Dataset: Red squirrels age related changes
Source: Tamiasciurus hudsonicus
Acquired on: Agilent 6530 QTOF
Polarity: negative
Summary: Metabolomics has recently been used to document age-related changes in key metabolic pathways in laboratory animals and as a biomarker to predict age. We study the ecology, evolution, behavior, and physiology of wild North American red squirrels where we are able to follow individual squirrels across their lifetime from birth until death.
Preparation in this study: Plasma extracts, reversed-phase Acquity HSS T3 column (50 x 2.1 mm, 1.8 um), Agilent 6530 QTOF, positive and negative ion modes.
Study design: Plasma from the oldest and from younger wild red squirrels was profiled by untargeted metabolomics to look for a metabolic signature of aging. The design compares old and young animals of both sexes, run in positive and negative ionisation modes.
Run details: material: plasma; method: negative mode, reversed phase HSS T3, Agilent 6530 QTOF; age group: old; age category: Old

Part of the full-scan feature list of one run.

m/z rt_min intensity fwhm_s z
117.928 20.77 1.7e3 128 -
269.839 20.77 1.4e3 28 -
144.923 20.80 5.1e3 125 -
441.211 20.80 3.9e3 6 1
459.261 20.80 2.2e3 4 1
431.184 20.80 1.7e3 7 1
315.198 20.81 8.5e3 5 1
347.201 20.81 2.3e3 13 -
229.180 20.81 1.7e3 5 -
136.891 20.82 1.6e3 27 -
257.212 20.83 4.6e3 5 1
349.234 20.83 3.0e3 5 -
444.333 20.83 2.8e3 5 -
253.180 20.85 4.4e3 5 1
269.212 20.86 3.9e3 9 1
131.945 20.86 2.2e3 95 -
215.869 20.86 1.7e3 36 -
344.223 20.87 7.1e3 5 1
383.240 20.88 3.7e3 4 1
353.229 20.88 1.7e3 5 -
389.218 20.89 5.8e3 8 1
351.229 20.89 4.8e3 5 -
361.223 20.90 7.6e3 5 1
365.232 20.90 3.7e3 5 1
129.936 20.90 1.7e3 88 -
309.206 20.92 1.9e3 5 -
242.944 20.92 1.9e3 31 -
383.178 20.94 3.8e3 4 1
385.195 20.95 3.2e3 3 -
283.191 20.95 1.5e3 4 -
483.262 20.96 2.2e3 3 -
481.273 20.97 3.2e3 4 1
513.286 20.97 2.4e3 5 1
329.232 20.98 1.5e3 5 1
498.286 21.00 2.2e3 5 -
357.263 21.00 1.6e3 4 1
241.180 21.01 9.2e3 4 1
102.956 21.01 2.4e3 147 -
371.139 21.01 1.9e3 5 1
301.157 21.01 1.5e3 14 -
381.168 21.02 4.2e3 5 1
269.212 21.03 5.1e3 4 1
381.219 21.03 2.2e3 5 -
349.216 21.03 1.6e3 10 -
355.213 21.05 2.0e3 5 -
483.246 21.05 1.5e3 5 -
173.926 21.06 2.1e3 62 -
419.183 21.06 1.9e3 5 1
134.892 21.08 3.4e3 160 -
367.247 21.08 1.7e3 6 -
116.928 21.09 1.0e4 243 -
429.210 21.09 3.6e3 4 -
311.221 21.09 2.1e3 7 -
523.328 21.09 1.7e3 6 1
323.224 21.10 2.4e3 5 -
377.244 21.10 2.4e3 4 1
913.476 21.10 2.3e3 4 1
248.960 21.10 1.4e3 4 -
136.894 21.10 1.4e3 7 -
379.249 21.11 6.3e3 4 1
473.276 21.11 3.1e3 5 1
323.222 21.11 2.4e3 5 -
293.212 21.12 3.5e3 8 1
295.228 21.18 1.5e3 4 -
317.212 21.22 7.3e3 5 1
250.144 21.22 6.0e3 4 1
297.201 21.24 1.6e3 8 -
753.407 21.24 1.5e3 7 1
595.383 21.25 2.9e3 4 1
305.181 21.26 2.2e3 4 -
609.367 21.26 1.7e3 4 -
593.369 21.27 6.5e3 5 1
458.312 21.27 2.4e3 7 1
452.279 21.27 2.1e3 4 1
584.358 21.28 3.8e3 4 1
621.365 21.28 2.3e3 4 1
488.260 21.28 1.7e3 5 1
383.242 21.29 6.1e3 4 1
373.212 21.29 3.0e3 3 -
375.204 21.29 1.6e3 4 -
307.189 21.30 3.9e3 4 -
333.206 21.30 3.2e3 4 1
415.181 21.30 1.7e3 4 -
387.311 21.31 8.0e3 3 1
293.212 21.31 7.4e3 4 1
423.288 21.31 2.1e3 3 1
229.180 21.31 1.8e3 6 -
364.226 21.32 1.9e3 6 -
415.318 21.34 1.8e3 5 1
319.193 21.34 1.7e3 3 -
221.946 21.34 1.5e3 22 -
639.470 21.34 1.4e3 4 1
415.313 21.35 2.0e3 3 1
343.251 21.35 1.5e3 5 -
389.270 21.35 7.5e3 5 1
509.277 21.35 3.4e3 5 1
339.261 21.35 1.4e3 4 -
663.377 21.36 2.1e3 4 1
160.842 21.36 1.6e3 28 -
242.943 21.37 1.7e3 32 -
427.279 21.37 1.7e3 3 -
266.151 21.38 8.0e3 18 -
329.231 21.38 1.6e3 4 -
487.266 21.39 2.5e3 18 -
267.148 21.40 3.8e3 18 -
180.973 21.40 1.9e3 39 -
512.299 21.41 5.8e3 4 1
536.301 21.41 2.3e3 4 1
174.956 21.42 5.8e3 37 -
333.136 21.42 2.4e3 15 -
162.839 21.42 1.7e3 28 -
337.228 21.44 2.1e3 4 -
269.212 21.45 9.9e3 4 1
486.263 21.45 6.1e3 15 -
553.254 21.45 1.4e3 16 -
288.620 21.45 3.8e3 40 -
267.192 21.45 3.3e3 3 1
339.221 21.45 2.4e3 5 1
333.202 21.45 2.3e3 5 1
431.206 21.45 1.6e3 4 -
364.218 21.45 1.5e3 4 -
297.233 21.46 2.3e3 3 -
395.157 21.46 1.5e3 4 -
353.190 21.46 1.4e3 3 -
496.302 21.48 3.0e3 4 1
346.202 21.49 4.2e3 3 1
496.308 21.49 2.6e3 4 -
391.282 21.49 1.4e3 7 -
319.226 21.51 2.0e3 4 1
283.228 21.53 9.2e3 4 1
272.231 21.53 4.1e3 4 1
637.359 21.53 3.5e3 4 1
605.367 21.53 2.2e3 4 1
284.230 21.53 2.2e3 5 -
339.216 21.53 2.1e3 4 -
329.188 21.53 1.7e3 9 -
511.291 21.53 1.5e3 4 -
387.239 21.54 6.5e3 4 1
647.380 21.54 4.2e3 4 1
299.223 21.54 2.9e3 5 1
307.202 21.54 1.8e3 6 -
505.338 21.54 1.5e3 3 -
469.364 21.55 7.4e3 4 1
394.258 21.55 4.9e3 4 -
276.161 21.55 2.3e3 4 -
383.188 21.55 4.7e3 4 1
317.209 21.55 2.4e3 4 1
394.189 21.55 2.0e3 5 2
373.159 21.55 1.7e3 4 -
395.257 21.55 1.6e3 3 -
269.212 21.56 9.3e3 4 1
775.389 21.56 7.4e3 6 1
410.193 21.56 3.6e3 8 2
776.391 21.56 3.3e3 7 1
753.912 21.56 1.7e3 7 -
410.196 21.57 3.0e3 6 2
267.191 21.58 1.5e3 4 -
243.197 21.59 6.6e3 4 1
395.157 21.59 3.9e3 3 1
420.094 21.59 3.2e3 4 -
467.295 21.59 1.9e3 3 1
421.098 21.59 1.7e3 4 -
455.244 21.59 1.5e3 8 -
353.188 21.60 5.1e3 3 -
378.152 21.60 3.1e3 3 -
364.218 21.60 3.1e3 5 -
431.204 21.60 3.1e3 5 -
425.188 21.60 1.8e3 6 -
613.444 21.60 1.8e3 3 -
423.097 21.60 1.5e3 4 -
477.317 21.60 1.4e3 3 -
382.204 21.60 2.1e3 6 2
421.167 21.60 1.7e3 6 -
307.199 21.60 1.5e3 5 -
361.201 21.60 1.5e3 8 -
289.122 21.61 1.6e3 25 -
555.425 21.63 1.6e3 3 1
173.926 21.64 2.4e3 19 -
129.937 21.64 2.0e3 26 -
502.271 21.65 9.6e3 3 1
580.287 21.65 3.6e3 4 1
570.259 21.65 1.6e3 3 -
484.304 21.65 5.5e3 4 -
164.926 21.65 1.7e3 35 -
525.342 21.66 4.5e3 4 1
515.313 21.66 2.3e3 4 -
362.233 21.66 1.8e3 4 -
474.273 21.66 1.6e3 4 -
665.391 21.66 1.5e3 4 1
465.271 21.66 1.5e3 6 -
341.236 21.67 4.0e3 4 -
475.291 21.67 3.4e3 4 1
369.238 21.68 1.5e3 7 -
419.250 21.68 1.4e3 4 -
317.211 21.69 2.7e3 5 -
349.236 21.69 2.5e3 3 1
313.235 21.70 4.0e3 4 1
431.280 21.70 3.5e3 5 1
305.187 21.70 1.6e3 6 -
630.304 21.71 4.5e3 4 1
